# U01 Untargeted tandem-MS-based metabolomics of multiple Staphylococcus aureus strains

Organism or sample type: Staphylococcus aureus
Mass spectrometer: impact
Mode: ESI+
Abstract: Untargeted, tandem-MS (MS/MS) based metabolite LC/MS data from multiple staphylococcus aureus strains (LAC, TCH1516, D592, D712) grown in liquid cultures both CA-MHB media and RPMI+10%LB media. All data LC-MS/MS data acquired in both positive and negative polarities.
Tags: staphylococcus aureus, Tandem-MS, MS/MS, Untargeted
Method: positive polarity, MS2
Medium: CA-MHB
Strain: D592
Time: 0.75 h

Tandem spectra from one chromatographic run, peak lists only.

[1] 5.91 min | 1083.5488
0-8%: 583.320, 475.217, 1056.558, 839.427, 676.372, 245.113, 610.344, 577.289, 926.510, 229.154, 720.346, 366.219, 584.335, 227.105, 217.132. 8-33%: 344.182, 365.220, 719.338, 1055.549, 337.222, 609.339. 33-100%: 1083.549.

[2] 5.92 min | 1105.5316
0-8%: 927.505, 1032.607, 455.263, 342.180, 638.349, 584.322, 230.116, 928.491, 229.153, 827.423, 472.246, 472.294, 1086.544. 8-33%: 583.322, 926.491, 227.102, 345.184, 1084.554, 1085.556, 245.113. 33-100%: 1105.527, 344.183.

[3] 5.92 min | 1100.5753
0-8%: 638.356, 455.260, 1055.555, 584.323, 577.301, 1086.538, 230.111, 345.187, 247.127. 8-33%: 1085.554, 583.316, 926.488, 609.337, 227.103, 229.157, 365.216, 245.115, 337.225, 719.342. 33-100%: 1083.553, 1084.554, 344.183.

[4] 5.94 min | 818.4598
8-33%: 583.327, 345.185, 183.148, 199.107, 710.426, 342.183, 229.119, 455.269, 211.147, 584.325, 245.122, 310.210, 611.358, 247.128, 711.421, 326.177, 427.275, 500.277, 155.082. 33-100%: 344.183, 227.103, 229.154.

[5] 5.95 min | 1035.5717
8-33%: 638.349, 1032.608, 229.159, 344.183, 584.326, 828.430, 246.117, 1033.624, 829.435, 326.212, 211.146, 472.288, 342.186, 926.486, 409.252, 427.265, 355.161, 639.359, 927.509. 33-100%: 245.114, 583.320, 827.432.

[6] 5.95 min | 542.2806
8-33%: 217.129, 214.090, 365.214, 475.221, 261.120, 447.224, 185.094, 438.236, 298.152, 399.204, 120.079, 233.128, 240.168, 215.143, 338.221. 33-100%: 213.088, 245.130, 312.156, 183.150, 337.224, 136.076, 155.082.

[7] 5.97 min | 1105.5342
0-8%: 344.180, 1085.555, 1084.559, 583.327, 638.347, 229.154, 926.502, 345.184, 365.216, 1103.578, 245.118, 230.110, 227.102, 455.257, 244.124, 1086.563, 1087.547, 366.226, 577.288, 456.265, 849.476. 33-100%: 1105.530.

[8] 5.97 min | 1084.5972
8-33%: 337.223, 1055.558, 1032.613, 638.355, 577.295, 345.185, 227.102, 927.498, 584.329, 719.337, 475.217, 839.441, 1056.561, 409.245, 245.114, 676.375, 610.343. 33-100%: 344.183, 583.322, 926.492, 365.217, 609.338.

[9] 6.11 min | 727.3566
0-8%: 307.080, 229.156, 289.072, 116.071, 184.152, 437.192. 8-33%: 375.166, 326.209, 403.161, 212.146, 499.206. 33-100%: 374.162, 211.146, 402.157, 183.149.

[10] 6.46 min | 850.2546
0-8%: 225.043, 282.053, 360.029, 361.028. 8-33%: 356.069, 223.064, 341.015, 281.052, 359.030, 357.068, 429.087, 285.011, 445.124, 430.092, 372.104, 297.081, 373.099, 300.066, 342.018. 33-100%: 355.069, 371.098, 299.062.

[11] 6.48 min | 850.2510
0-8%: 300.065, 373.083, 360.032, 266.997, 430.095, 431.086, 167.054. 8-33%: 356.070, 299.062, 429.090, 359.029, 281.051, 223.065, 357.068, 341.018, 285.012, 372.103, 225.042, 445.120, 297.082. 33-100%: 355.071, 371.103.

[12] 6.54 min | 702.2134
0-8%: 431.085. 8-33%: 359.030, 285.012, 356.072, 341.019, 357.068, 225.048, 371.104, 429.092, 281.050, 267.000, 224.066, 360.026, 342.020, 445.123, 300.061, 372.101, 282.054, 430.094. 33-100%: 355.070, 299.064, 223.064.

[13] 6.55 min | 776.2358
0-8%: 207.035, 430.089, 267.002, 268.003, 360.028, 342.022, 372.096, 446.125, 343.007. 8-33%: 299.066, 429.086, 359.025, 356.073, 341.018, 285.010, 371.107, 281.053, 357.072, 225.042, 300.060. 33-100%: 355.070, 223.064.

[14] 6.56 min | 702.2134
0-8%: 147.067. 8-33%: 356.074, 285.010, 359.029, 429.090, 371.100, 341.020, 281.053, 267.000, 357.070, 225.043, 224.066, 445.120, 360.030, 372.106, 297.085, 342.016, 207.033, 430.087. 33-100%: 355.071, 223.064, 299.061.

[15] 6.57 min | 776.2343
0-8%: 167.057, 430.089. 8-33%: 223.063, 429.085, 281.048, 225.043, 341.019, 285.012, 342.024, 266.997, 297.079, 357.064, 282.050, 445.130, 300.061, 446.120, 149.045. 33-100%: 355.070, 356.069, 299.063, 371.100, 359.032.

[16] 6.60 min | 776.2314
0-8%: 360.028, 430.091, 372.105, 282.055, 373.102. 8-33%: 299.060, 371.102, 359.032, 429.089, 281.053, 341.021, 285.009, 266.999, 357.069, 300.060, 445.117, 297.082, 225.048, 431.080. 33-100%: 355.070, 356.070, 223.063.

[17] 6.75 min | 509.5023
0-8%: 253.261, 300.307. 8-33%: 283.285, 255.249, 299.308, 281.293, 226.216, 271.277, 310.313. 33-100%: 282.279, 254.249.

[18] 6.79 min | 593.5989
0-8%: 299.061, 357.055, 360.246, 325.292, 328.341, 400.991, 365.334, 402.984, 527.331, 266.997, 179.131, 344.245, 149.033. 8-33%: 309.327, 327.333, 355.072, 311.316, 221.085, 285.006, 281.052, 310.364. 33-100%: 310.311.

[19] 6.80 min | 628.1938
0-8%: 167.056, 282.055, 429.087. 8-33%: 356.070, 281.053, 357.069, 266.999, 359.030, 371.100, 207.033, 224.063, 300.059, 341.019, 286.010, 297.084, 149.042, 372.105. 33-100%: 355.070, 223.063, 299.062, 285.012, 225.045.

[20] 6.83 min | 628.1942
8-33%: 359.025, 299.060, 267.003, 281.050, 360.034, 225.042, 285.014, 341.017, 224.069, 207.032, 371.107, 429.075, 265.188, 286.004, 301.066, 430.083, 373.081, 457.199, 300.071. 33-100%: 355.072, 223.062, 356.079.

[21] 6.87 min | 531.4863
0-8%: 529.327, 229.126, 467.373, 127.088, 424.234, 491.381, 196.919, 96.076, 133.055, 242.848. 8-33%: 529.402, 120.080. 33-100%: 531.487.

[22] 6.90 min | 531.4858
0-8%: 156.089, 328.159, 230.155, 377.210, 176.120, 155.077, 265.133, 178.991, 343.091, 265.073, 136.010, 62.919, 267.184, 282.914, 326.907. 8-33%: 229.154, 211.146. 33-100%: 531.483, 529.405.

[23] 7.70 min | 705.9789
0-8%: 605.638, 487.822, 357.176, 303.914, 608.808, 252.984, 449.934, 376.015, 347.946, 384.867, 392.063, 622.030. 8-33%: 705.979, 602.024, 84.081, 645.000, 685.992. 33-100%: 644.011.

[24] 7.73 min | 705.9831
0-8%: 372.999, 645.063, 280.997, 408.843, 419.466, 115.083, 178.892, 438.867, 478.853, 513.965, 491.332, 657.698, 513.191, 428.280, 447.908, 575.959. 8-33%: 622.033, 705.983, 645.009, 632.332, 602.039. 33-100%: 644.013.

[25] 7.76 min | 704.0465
0-8%: 685.983, 472.423, 599.964, 582.024, 640.995, 581.013, 646.020, 385.028. 8-33%: 602.019, 645.006. 33-100%: 644.009.

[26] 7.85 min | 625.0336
0-8%: 477.991, 558.020. 8-33%: 540.008. 33-100%: 622.030, 623.034.

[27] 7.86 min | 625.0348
0-8%: 477.991, 558.018. 8-33%: 623.032, 540.007. 33-100%: 622.028.

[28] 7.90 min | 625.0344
0-8%: 477.989, 558.017. 8-33%: 623.032, 540.006. 33-100%: 622.028.

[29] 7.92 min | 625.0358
0-8%: 477.988. 8-33%: 623.033, 540.008. 33-100%: 622.031.

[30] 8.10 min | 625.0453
0-8%: 477.991. 8-33%: 623.032, 540.008. 33-100%: 622.029.

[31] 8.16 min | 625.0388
0-8%: 558.016, 477.989. 8-33%: 623.032, 540.006. 33-100%: 622.029.

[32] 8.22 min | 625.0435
0-8%: 477.990, 558.013. 8-33%: 623.032, 540.006. 33-100%: 622.028.

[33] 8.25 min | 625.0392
0-8%: 477.989, 558.018. 8-33%: 540.008. 33-100%: 622.032, 623.035.

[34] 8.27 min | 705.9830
0-8%: 686.975, 582.012, 427.948, 538.003, 517.993, 353.953, 456.031, 685.989, 354.838. 8-33%: 602.021, 645.025, 677.990, 562.011. 33-100%: 644.012, 705.975.

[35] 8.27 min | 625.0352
0-8%: 477.987. 8-33%: 623.031, 540.006. 33-100%: 622.029.

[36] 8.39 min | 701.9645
0-8%: 622.036, 565.892, 340.898, 522.789, 592.932, 313.217, 338.774, 642.007. 8-33%: 645.013, 80.948. 33-100%: 644.010.

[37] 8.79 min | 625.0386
0-8%: 477.991, 541.010. 8-33%: 540.007. 33-100%: 622.029, 623.032.

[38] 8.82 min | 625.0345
0-8%: 477.990, 558.019. 8-33%: 623.032, 540.008. 33-100%: 622.029.

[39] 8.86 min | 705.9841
0-8%: 603.026, 622.028, 582.010, 473.965, 143.928, 685.970, 394.016, 495.147, 442.012, 616.743, 518.855, 464.736, 482.845. 8-33%: 602.018, 645.007. 33-100%: 644.015, 705.979.

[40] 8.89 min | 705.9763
0-8%: 508.025, 704.014, 645.048, 303.076, 162.041, 458.185, 623.037, 455.996, 325.091, 553.954, 678.012. 8-33%: 602.029, 84.960, 645.005, 685.993, 622.031. 33-100%: 644.012, 705.982.

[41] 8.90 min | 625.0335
0-8%: 477.991, 558.018. 8-33%: 623.034, 540.006. 33-100%: 622.030.

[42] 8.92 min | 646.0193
0-8%: 239.937, 394.969, 643.944, 232.937. 8-33%: 312.955. 33-100%: 644.020.

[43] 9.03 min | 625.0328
0-8%: 477.990, 558.014. 8-33%: 623.031, 540.005. 33-100%: 622.027.
